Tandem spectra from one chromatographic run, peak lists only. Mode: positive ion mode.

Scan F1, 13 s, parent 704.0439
84.911 114 / 96.925 99 / 112.896 183 / 114.894 100 / 122.924 999 /
124.923 223 / 190.913 169 / 206.886 579 / 208.885 110 / 236.907 178 /
245.958 129 / 248.873 190 / 258.901 227 / 264.842 101 / 274.874 557 /
276.871 120 / 282.815 107 / 290.847 176 / 313.942 172 / 320.866 183 /
329.921 106 / 336.844 196

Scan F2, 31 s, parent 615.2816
319.137 999 / 320.140 132 / 321.150 197

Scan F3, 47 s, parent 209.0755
84.958 32 / 110.057 50 / 116.050 81 / 120.045 59 / 134.059 70 /
144.045 569 / 145.048 62 / 146.057 57 / 148.041 141 / 162.055 999 /
163.059 119

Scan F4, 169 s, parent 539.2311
301.129 61 / 421.170 145 / 479.214 70 / 539.231 999

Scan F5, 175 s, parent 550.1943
123.044 62 / 151.038 278 / 152.045 38 / 181.048 47 / 285.077 50 /
303.086 999 / 304.090 182 / 305.090 41 / 315.089 35 / 330.110 41

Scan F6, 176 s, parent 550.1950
139.039 54 / 151.038 236 / 165.053 51 / 240.075 34 / 285.078 40 /
303.087 999 / 304.088 151 / 305.091 30 / 315.088 55 / 330.105 34 /
331.114 34

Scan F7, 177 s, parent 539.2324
205.051 52 / 261.091 46 / 315.084 308 / 316.086 53 / 369.108 45 /
421.170 112 / 539.233 999

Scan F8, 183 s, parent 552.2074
139.042 53 / 151.038 199 / 163.036 34 / 240.073 31 / 285.079 35 /
303.087 999 / 304.090 186 / 305.092 54 / 321.103 55 / 330.108 46 /
350.121 52 / 550.205 32

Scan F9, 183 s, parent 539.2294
138.090 38 / 261.096 39 / 263.120 44 / 301.130 133 / 421.166 88 /
539.233 999

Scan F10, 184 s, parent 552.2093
139.038 39 / 151.038 211 / 303.087 999 / 304.091 163

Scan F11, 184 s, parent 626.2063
205.049 67 / 297.076 54 / 315.087 561 / 316.088 128 / 477.992 34 /
540.006 48 / 541.007 123 / 622.031 95 / 623.032 999 / 624.036 234

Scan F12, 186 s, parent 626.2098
297.077 39 / 315.086 332 / 316.091 73 / 415.971 33 / 478.989 38 /
540.008 32 / 541.009 143 / 559.017 52 / 622.028 69 / 623.032 999 /
624.033 302

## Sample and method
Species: Homo sapiens
Instrument: maXis
Study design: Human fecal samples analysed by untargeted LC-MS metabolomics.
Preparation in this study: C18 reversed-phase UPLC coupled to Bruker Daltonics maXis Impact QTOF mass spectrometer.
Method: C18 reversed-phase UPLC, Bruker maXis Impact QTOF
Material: feces
Project: ONR - Human- QTOF
